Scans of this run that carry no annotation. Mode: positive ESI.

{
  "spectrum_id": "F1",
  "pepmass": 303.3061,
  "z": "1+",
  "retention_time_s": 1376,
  "mzs": [286.314,285.215,229.117,215.234,205.169,203.209,189.054,179.085,177.212,175.215,173.124,165.055,163.973,163.097,161.174,159.197,149.133,146.977,135.056,133.043,127.149,109.095],
  "intensities": [907,10000,655,344,508,511,765,456,370,409,470,365,504,5581,1335,612,1111,552,816,350,1115,1086]
}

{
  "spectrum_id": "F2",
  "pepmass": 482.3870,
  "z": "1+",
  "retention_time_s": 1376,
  "mzs": [439.361,438.398,396.303,395.291,218.100,201.042,200.116,162.088,145.117,144.127],
  "intensities": [3125,8213,1858,7046,443,344,3892,1237,663,10000]
}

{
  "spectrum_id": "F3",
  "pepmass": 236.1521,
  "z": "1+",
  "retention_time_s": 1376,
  "mzs": [163.966,162.120,159.077,145.076,132.082,131.050,130.174,113.073,105.035,86.993,84.973,75.070,72.885],
  "intensities": [718,641,2267,688,1858,10000,1769,476,564,7563,2791,2380,866]
}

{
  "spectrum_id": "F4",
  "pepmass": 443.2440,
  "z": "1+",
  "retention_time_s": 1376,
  "mzs": [441.385,439.361,438.337,423.999,319.204,307.217,290.781,289.244,273.018,245.202,191.197,177.201,162.958,136.892,133.088,125.060],
  "intensities": [617,1350,1116,532,4985,6562,1066,2651,1201,748,1545,604,10000,794,826,2051]
}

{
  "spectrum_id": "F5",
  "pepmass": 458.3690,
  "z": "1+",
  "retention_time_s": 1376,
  "mzs": [441.416,415.462,414.404,413.325,412.362,399.259,371.235,370.216,369.319,313.082,219.108,218.145,202.148,201.166,200.118,161.966,147.113,146.067,145.056,144.123],
  "intensities": [465,1669,10000,712,1490,388,5391,1947,934,454,559,602,1979,1953,1984,338,305,2273,5820,9399]
}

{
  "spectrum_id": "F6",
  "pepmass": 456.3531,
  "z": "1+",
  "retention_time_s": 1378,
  "mzs": [413.436,412.375,370.289,369.261,218.207,201.110,200.109,162.174,145.154,144.130],
  "intensities": [1580,5962,1832,4553,541,505,3008,950,704,10000]
}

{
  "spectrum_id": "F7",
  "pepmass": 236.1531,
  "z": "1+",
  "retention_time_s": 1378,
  "mzs": [218.216,202.960,190.243,162.162,159.076,144.926,144.073,131.925,131.051,129.942,129.010,119.119,117.078,105.129,86.954],
  "intensities": [2208,543,1356,4333,1665,581,6167,353,10000,784,2019,304,381,1221,4109]
}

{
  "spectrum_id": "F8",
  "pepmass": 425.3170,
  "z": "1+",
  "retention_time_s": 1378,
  "mzs": [408.310,407.254,390.239,389.273,371.196,369.284,353.197,343.256,339.308,301.235,285.241,259.139,257.118,229.274,217.213,215.155,203.190,201.148,191.157,187.216,177.033,163.100],
  "intensities": [1099,10000,542,3384,1556,524,712,770,519,444,853,800,983,1270,567,1300,677,1154,540,580,469,432]
}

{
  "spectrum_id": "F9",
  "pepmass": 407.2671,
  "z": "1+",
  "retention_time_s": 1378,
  "mzs": [390.072,389.216,371.225,353.293,348.295,347.139,343.271,311.138,309.218,243.187,223.003,201.170,187.191],
  "intensities": [543,10000,3467,1592,700,1161,858,324,367,333,375,516,681]
}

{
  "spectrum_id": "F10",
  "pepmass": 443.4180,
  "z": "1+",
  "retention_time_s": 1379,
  "mzs": [426.364,425.349,407.340,357.290,345.324,339.302,303.306,217.190],
  "intensities": [1578,10000,547,1260,517,333,600,335]
}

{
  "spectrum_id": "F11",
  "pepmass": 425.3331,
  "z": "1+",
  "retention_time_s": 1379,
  "mzs": [408.403,407.344,369.291,343.299,339.248,323.150,301.276,299.287,285.240,259.215,257.251,243.279,231.255,217.266,215.231,203.165,201.154,191.147,187.066,177.100,173.226,145.133],
  "intensities": [2474,10000,2065,4153,4109,2227,2659,2107,5781,3008,4639,2534,5718,4417,6592,4041,2878,4673,2203,2411,2896,2087]
}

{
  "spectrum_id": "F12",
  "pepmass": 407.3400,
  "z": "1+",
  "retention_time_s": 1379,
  "mzs": [390.306,389.231,371.228,351.351,347.330,326.316,325.316,323.331,307.017,298.041,297.312,293.251,283.127,281.329,269.313,255.229,241.141,239.785,239.106,229.253,189.132,133.042],
  "intensities": [542,3481,2123,847,356,418,1064,563,350,372,493,362,981,695,399,646,387,789,10000,356,499,582]
}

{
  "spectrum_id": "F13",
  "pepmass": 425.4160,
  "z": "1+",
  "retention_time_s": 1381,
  "mzs": [408.259,407.392,369.302,343.301,339.320,301.193,285.302,259.217,257.258,243.237,231.222,229.216,217.244,215.148,203.218,201.174,191.171,189.243,187.112,177.228,163.140,159.113],
  "intensities": [2083,10000,2542,3689,2246,3169,4885,4707,2520,2231,4128,4033,3508,5049,3345,1919,3044,2114,2883,2727,1897,2529]
}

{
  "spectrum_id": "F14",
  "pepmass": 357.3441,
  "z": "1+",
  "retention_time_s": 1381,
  "mzs": [340.103,339.259,283.207,275.279,272.144,271.123,263.136,261.154,257.143,255.052,249.216,246.899,218.166,217.095,213.124,207.026,195.227,177.188,173.083,163.178,157.075,133.071],
  "intensities": [977,10000,1229,985,1873,3228,901,1644,948,1083,1182,946,1973,1998,1028,887,1383,869,1395,1697,887,1029]
}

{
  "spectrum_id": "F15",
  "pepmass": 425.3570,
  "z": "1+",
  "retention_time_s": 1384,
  "mzs": [408.211,407.375,383.247,343.228,341.136,339.323,285.244,259.234,257.162,245.226,231.226,229.232,217.221,215.139,203.239,201.167,191.097,187.153,173.117,159.207,149.101,145.124],
  "intensities": [1451,10000,1904,3518,1779,3047,2959,3044,2065,1299,4438,1879,5532,4580,1654,2839,2017,4070,1653,1647,1549,2157]
}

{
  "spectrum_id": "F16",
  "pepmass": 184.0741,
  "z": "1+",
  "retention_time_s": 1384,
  "mzs": [166.093,124.968,87.080,86.077,70.944,59.995],
  "intensities": [509,2971,446,10000,544,1252]
}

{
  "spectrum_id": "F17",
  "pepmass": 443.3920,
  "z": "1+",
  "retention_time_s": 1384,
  "mzs": [426.339,425.373,407.364,357.310,345.322,339.342,303.231,285.162,259.201,217.244],
  "intensities": [1163,10000,508,1157,491,338,728,359,369,384]
}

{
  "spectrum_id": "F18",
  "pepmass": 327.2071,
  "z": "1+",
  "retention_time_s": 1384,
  "mzs": [309.121,283.131,265.088,239.089,221.117,177.102,134.035,133.109],
  "intensities": [992,1810,469,1737,2395,5107,584,10000]
}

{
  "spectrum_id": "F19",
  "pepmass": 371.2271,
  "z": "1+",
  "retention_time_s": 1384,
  "mzs": [353.203,327.179,309.160,284.106,283.179,265.124,239.121,221.132,177.986,177.100,133.126],
  "intensities": [1492,4229,682,335,3525,2253,546,2228,331,9526,10000]
}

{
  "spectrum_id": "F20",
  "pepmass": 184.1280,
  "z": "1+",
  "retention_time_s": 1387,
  "mzs": [166.051,125.045,104.114,87.085,71.013,60.010],
  "intensities": [1285,10000,511,1384,1462,5122]
}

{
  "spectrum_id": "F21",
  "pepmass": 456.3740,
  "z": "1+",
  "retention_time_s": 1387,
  "mzs": [413.373,412.384,370.266,369.271,218.162,200.165,162.126,145.040,144.106],
  "intensities": [1862,6089,1316,6045,529,2649,1096,675,10000]
}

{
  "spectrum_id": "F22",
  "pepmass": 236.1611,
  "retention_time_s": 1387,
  "mzs": [219.148,218.193,191.919,190.019,162.113,159.078,145.065,144.125,131.100,130.103,129.029,104.987,103.134,102.097,101.044,93.008,87.059,85.013,83.047,75.024,73.059],
  "intensities": [346,3235,414,939,2673,3147,431,7324,10000,646,964,2218,2050,728,300,866,4753,2991,941,4690,531]
}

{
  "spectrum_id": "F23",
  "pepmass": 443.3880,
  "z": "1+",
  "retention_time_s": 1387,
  "mzs": [426.365,425.365,407.361,357.315,345.267,343.161,303.256,285.206,259.194,217.229,203.167],
  "intensities": [1172,10000,462,1103,582,305,586,435,540,404,378]
}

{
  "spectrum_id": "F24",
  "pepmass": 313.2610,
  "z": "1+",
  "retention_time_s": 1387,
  "mzs": [258.170,257.193,240.177,239.152,237.229,222.043,179.124,165.096,149.079,137.071,135.150,124.068,123.137,117.031,109.056,102.981,101.076],
  "intensities": [1909,10000,776,5996,328,300,635,789,367,1887,507,312,1617,1040,2783,720,513]
}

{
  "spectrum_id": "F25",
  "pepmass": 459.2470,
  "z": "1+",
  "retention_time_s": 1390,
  "mzs": [416.197,415.211,335.264,314.271,313.267,257.244,147.008],
  "intensities": [463,3025,958,1659,10000,365,4353]
}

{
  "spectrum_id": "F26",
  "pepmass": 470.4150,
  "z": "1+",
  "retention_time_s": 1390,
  "mzs": [427.323,426.370,384.293,383.318,218.079,201.045,200.105,162.144,145.060,144.128],
  "intensities": [2236,8193,1509,6909,411,361,3301,1113,819,10000]
}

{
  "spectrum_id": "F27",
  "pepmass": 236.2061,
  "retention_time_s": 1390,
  "mzs": [219.035,218.107,161.960,159.029,144.128,131.082,113.116,106.010,105.114,103.051,93.073,87.012,84.961,83.078,75.940,75.079],
  "intensities": [444,1188,596,1797,6353,10000,569,395,2031,2175,1160,6763,3213,1362,408,3987]
}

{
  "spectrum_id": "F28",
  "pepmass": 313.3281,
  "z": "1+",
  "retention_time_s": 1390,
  "mzs": [258.273,257.266,240.065,239.185,237.259,221.232,187.141,165.108,163.114,151.072,139.149,137.151,135.179,123.126,111.077,110.124,107.148,103.104,99.018,97.122,95.075,93.044],
  "intensities": [1305,10000,1135,4858,503,892,628,737,397,1124,399,2001,357,3677,769,562,348,485,404,1650,5215,363]
}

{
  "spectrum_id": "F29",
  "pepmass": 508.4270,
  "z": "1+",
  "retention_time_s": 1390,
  "mzs": [465.414,464.407,422.248,421.315,218.112,201.055,200.164,162.098,144.079],
  "intensities": [4038,10000,2140,7681,419,437,3523,1137,4385]
}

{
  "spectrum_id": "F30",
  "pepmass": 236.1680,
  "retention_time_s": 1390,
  "mzs": [218.022,203.047,161.935,159.126,145.120,144.027,140.968,131.132,130.026,106.092,102.861,101.027,93.025,87.095,85.072,74.937],
  "intensities": [922,1638,1061,1477,338,5137,357,10000,688,925,662,464,1149,2610,4971,3645]
}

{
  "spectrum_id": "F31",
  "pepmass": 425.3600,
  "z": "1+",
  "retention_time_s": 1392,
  "mzs": [407.320,369.444,343.293,339.356,329.316,327.332,315.252,301.241,299.179,285.270,271.305,263.147,245.180,243.213,231.151,229.114,217.205,215.180,175.037,159.098,149.142,132.972],
  "intensities": [10000,4431,4470,4651,2209,3325,1958,2148,2368,4570,3013,6426,2467,3611,5854,4280,4014,4299,2705,3408,2600,2048]
}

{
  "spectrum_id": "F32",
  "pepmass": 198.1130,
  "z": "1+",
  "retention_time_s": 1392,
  "mzs": [180.118,171.069,170.155,168.997,168.032,155.006,154.038,150.993,150.041,138.180,137.062,129.032,126.156,124.032,111.079,110.025,84.039,82.988,81.983,81.024,70.032,68.024],
  "intensities": [5132,3574,4182,4753,2866,4067,10000,2195,2064,1774,4221,6216,4387,2869,3906,1877,2418,2272,1941,2766,5342,1899]
}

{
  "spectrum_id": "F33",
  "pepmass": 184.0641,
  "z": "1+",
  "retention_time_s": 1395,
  "mzs": [125.017,87.056,86.068,71.011,59.955],
  "intensities": [2812,444,10000,516,1279]
}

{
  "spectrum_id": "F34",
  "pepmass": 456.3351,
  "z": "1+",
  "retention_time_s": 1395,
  "mzs": [413.330,412.346,370.243,369.315,218.219,201.178,200.168,162.121,145.109,144.102],
  "intensities": [1669,6162,1255,5146,466,320,3113,1230,518,10000]
}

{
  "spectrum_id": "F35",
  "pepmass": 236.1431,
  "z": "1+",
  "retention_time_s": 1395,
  "mzs": [232.004,218.166,189.947,162.061,158.946,145.107,144.147,133.057,131.848,131.126,123.064,119.016,113.050,103.099,92.994,87.036,85.078,82.948,75.007,73.000],
  "intensities": [535,1945,1256,1631,2374,473,6367,496,685,10000,380,501,479,1171,1212,5786,1292,958,5264,608]
}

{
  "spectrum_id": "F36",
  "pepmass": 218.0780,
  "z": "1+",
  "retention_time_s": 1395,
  "mzs": [200.065,198.995,191.146,190.047,189.152,177.090,176.157,173.064,172.054,166.070,164.080,162.093,161.025,159.077,147.042,144.103,138.000,136.134,134.008],
  "intensities": [1484,395,756,5381,768,676,480,1694,10000,455,530,1243,516,309,703,1266,768,737,575]
}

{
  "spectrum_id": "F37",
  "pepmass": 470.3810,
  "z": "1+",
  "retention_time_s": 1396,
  "mzs": [427.408,426.413,384.318,383.307,218.151,201.097,200.140,162.112,145.069,144.105],
  "intensities": [2817,7480,1843,6084,514,335,3218,1176,768,10000]
}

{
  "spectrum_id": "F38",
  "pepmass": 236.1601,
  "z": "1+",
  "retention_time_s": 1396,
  "mzs": [219.229,218.137,208.057,188.062,162.096,159.010,144.029,131.991,131.046,119.129,113.040,104.963,103.048,102.072,100.924,93.108,89.029,87.087,85.040,84.014,82.928,74.967],
  "intensities": [388,2358,671,384,1301,2460,6777,1031,10000,540,934,1882,1243,647,306,976,315,5864,1527,452,333,3577]
}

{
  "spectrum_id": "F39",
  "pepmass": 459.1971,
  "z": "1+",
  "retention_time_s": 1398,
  "mzs": [416.181,415.239,335.180,314.255,313.258,148.002,147.006],
  "intensities": [768,2983,977,3071,10000,407,5757]
}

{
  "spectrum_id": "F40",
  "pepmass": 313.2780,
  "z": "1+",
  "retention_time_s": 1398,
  "mzs": [258.155,257.211,255.927,239.164,237.126,219.197,187.075,165.166,163.170,138.028,137.074,135.112,125.126,123.118,121.113,117.051,111.052,109.104,102.940,97.071,95.052],
  "intensities": [2042,10000,304,5757,977,517,376,672,355,335,1237,451,731,1770,773,742,1165,7358,937,839,3960]
}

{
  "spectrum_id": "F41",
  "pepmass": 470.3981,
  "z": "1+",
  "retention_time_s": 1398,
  "mzs": [427.387,426.374,411.263,384.254,383.309,367.287,218.161,200.082,162.096,145.020,144.072],
  "intensities": [2240,8262,384,1450,7886,482,742,3728,1750,690,10000]
}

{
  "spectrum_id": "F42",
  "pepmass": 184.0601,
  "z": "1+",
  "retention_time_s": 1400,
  "mzs": [124.999,87.076,86.089,70.985,59.981],
  "intensities": [2820,328,10000,366,1049]
}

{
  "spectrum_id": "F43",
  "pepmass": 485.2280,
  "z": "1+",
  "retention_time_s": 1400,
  "mzs": [442.309,441.240,362.211,361.287,340.308,339.263,147.020],
  "intensities": [435,2869,413,2045,2178,10000,3176]
}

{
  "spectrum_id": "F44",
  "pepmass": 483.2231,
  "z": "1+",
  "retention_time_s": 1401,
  "mzs": [440.090,439.175,426.173,360.393,359.213,338.378,337.280,244.992,146.875],
  "intensities": [1862,3342,307,1721,6299,765,10000,395,5176]
}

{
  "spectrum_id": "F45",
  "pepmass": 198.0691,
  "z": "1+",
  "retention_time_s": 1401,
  "mzs": [182.106,180.159,171.109,169.049,168.118,163.126,162.172,155.063,154.055,152.044,150.126,138.053,137.095,129.058,126.066,124.083,120.095,111.027,84.066,82.984,81.030,70.046],
  "intensities": [2477,6011,3711,6509,2327,2690,3303,3079,10000,3923,3276,5269,3755,5547,2683,3196,2245,4016,2610,2146,2942,3513]
}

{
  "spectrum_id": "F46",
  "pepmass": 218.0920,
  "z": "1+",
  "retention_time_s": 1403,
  "mzs": [201.103,200.145,191.097,190.108,189.174,177.066,175.010,173.011,172.111,165.959,164.133,162.129,161.141,150.151,148.028,147.088,144.070,138.087,136.116,134.004],
  "intensities": [375,1580,970,5381,356,1107,457,1703,10000,516,723,1582,541,313,441,566,1588,754,778,315]
}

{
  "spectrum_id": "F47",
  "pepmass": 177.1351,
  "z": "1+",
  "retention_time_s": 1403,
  "mzs": [162.988,162.054,160.102,159.168,152.009,149.963,149.053,148.098,136.169,134.026,123.058,119.047,106.918,67.018],
  "intensities": [3491,928,1581,2847,521,2542,5029,10000,721,1512,1471,1039,1088,407]
}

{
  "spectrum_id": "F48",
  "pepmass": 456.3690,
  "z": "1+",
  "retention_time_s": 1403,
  "mzs": [413.401,412.371,370.306,369.302,218.227,200.166,162.090,145.110,144.121],
  "intensities": [2166,6235,1771,5830,394,2651,1122,728,10000]
}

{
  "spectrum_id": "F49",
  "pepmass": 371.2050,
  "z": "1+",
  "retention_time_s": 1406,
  "mzs": [353.179,327.217,309.204,283.151,265.117,239.078,221.128,195.079,177.854,177.041,133.067,131.026],
  "intensities": [1460,3665,600,3875,2646,656,2335,445,410,9048,10000,335]
}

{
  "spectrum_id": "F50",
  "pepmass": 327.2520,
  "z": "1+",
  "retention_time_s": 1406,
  "mzs": [309.186,283.205,265.145,239.175,221.133,177.091,134.066,133.111],
  "intensities": [803,1868,525,1930,1981,4448,332,10000]
}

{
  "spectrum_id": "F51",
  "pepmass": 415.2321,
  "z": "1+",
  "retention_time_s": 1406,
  "mzs": [397.199,371.240,353.192,327.180,309.159,283.153,265.201,239.166,221.118,219.182,195.213,177.099,175.221,133.085,131.060],
  "intensities": [1807,6162,693,5684,2979,856,2593,782,4280,305,365,8672,529,10000,322]
}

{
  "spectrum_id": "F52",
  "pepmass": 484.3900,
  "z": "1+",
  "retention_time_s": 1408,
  "mzs": [441.397,440.438,398.319,397.339,218.179,200.170,162.152,145.147,144.154],
  "intensities": [2776,10000,1661,8174,650,3818,1317,540,9521]
}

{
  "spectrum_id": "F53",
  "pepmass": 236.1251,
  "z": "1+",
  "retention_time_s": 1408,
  "mzs": [218.076,192.167,190.076,162.121,159.958,159.064,145.063,144.084,131.931,131.126,129.018,113.037,105.079,103.051,93.109,87.085,84.992,84.031,75.043,73.086],
  "intensities": [1943,372,847,2335,319,2086,417,6543,611,10000,690,322,1815,1498,709,4753,3018,451,4026,416]
}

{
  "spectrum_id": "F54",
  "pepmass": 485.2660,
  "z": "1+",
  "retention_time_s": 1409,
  "mzs": [442.162,441.214,362.336,361.290,340.269,339.284,147.035],
  "intensities": [947,3381,610,1832,2886,10000,4495]
}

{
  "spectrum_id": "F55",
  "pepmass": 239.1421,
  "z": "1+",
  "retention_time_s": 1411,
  "mzs": [221.058,195.098,177.108,151.050,133.116,89.072],
  "intensities": [402,887,2725,936,10000,4600]
}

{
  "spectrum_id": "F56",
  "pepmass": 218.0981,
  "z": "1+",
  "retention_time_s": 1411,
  "mzs": [201.111,200.082,191.098,190.072,189.037,177.044,176.152,173.095,172.081,166.027,164.058,162.102,161.125,160.068,156.184,148.129,147.111,144.101,138.076,136.058,133.990],
  "intensities": [581,1462,749,5630,524,615,373,1076,10000,512,535,1498,718,350,430,378,438,1235,834,805,859]
}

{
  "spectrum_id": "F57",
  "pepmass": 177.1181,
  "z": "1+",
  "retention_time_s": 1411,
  "mzs": [172.140,163.078,162.068,161.082,160.064,158.962,149.065,148.105,134.088,132.060,131.070,93.936,79.998],
  "intensities": [363,3616,1790,516,1013,433,2469,10000,2285,1461,999,412,494]
}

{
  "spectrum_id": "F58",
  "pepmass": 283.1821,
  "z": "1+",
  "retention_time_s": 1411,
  "mzs": [265.169,239.124,221.151,178.070,177.121,133.994,133.127,89.057],
  "intensities": [630,1610,448,648,9082,326,10000,5137]
}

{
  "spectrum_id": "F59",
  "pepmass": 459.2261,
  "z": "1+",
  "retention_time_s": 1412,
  "mzs": [441.189,416.228,415.190,414.200,397.203,372.137,371.217,353.177,327.151,309.214,283.156,266.036,265.090,239.082,223.075,221.188,219.195,178.053,177.107,175.034,133.077],
  "intensities": [1890,809,6606,401,603,446,5259,3115,2098,2932,379,340,3447,975,356,3733,523,329,10000,1216,3923]
}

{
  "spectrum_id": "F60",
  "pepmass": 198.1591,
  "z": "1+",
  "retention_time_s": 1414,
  "mzs": [184.063,180.044,179.101,171.090,170.159,169.086,168.097,154.932,154.030,150.138,145.133,136.992,135.929,129.011,126.102,125.090,111.046,107.064,105.127,98.895,80.982,69.946],
  "intensities": [1484,6172,2168,4075,2058,2336,3054,2910,10000,3457,1945,1808,2532,8433,3481,1655,3564,1857,1573,1802,2654,4055]
}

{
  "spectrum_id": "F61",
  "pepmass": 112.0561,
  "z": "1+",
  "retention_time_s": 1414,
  "mzs": [85.069,83.009,71.010,57.973],
  "intensities": [10000,1013,1736,520]
}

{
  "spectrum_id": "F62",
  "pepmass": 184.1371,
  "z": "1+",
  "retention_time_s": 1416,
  "mzs": [166.060,125.012,87.099,86.082,71.057,60.039],
  "intensities": [347,3123,409,10000,399,1661]
}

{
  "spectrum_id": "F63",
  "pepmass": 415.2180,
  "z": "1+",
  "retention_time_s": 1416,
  "mzs": [397.173,371.243,353.155,327.237,309.125,283.229,265.159,239.044,221.752,221.101,219.074,195.134,177.128,175.008,133.078,131.087],
  "intensities": [1626,6333,911,4985,3303,1087,3008,506,372,4724,533,354,9561,457,10000,374]
}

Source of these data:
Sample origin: Trichophyton erinacei
MS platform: Orbitrap Fusion
Material: culture broth extract
Extract: HP-20 resin, acetone eluate
Medium: Sabouraud dextrose broth
Strain: IMI 101051
Data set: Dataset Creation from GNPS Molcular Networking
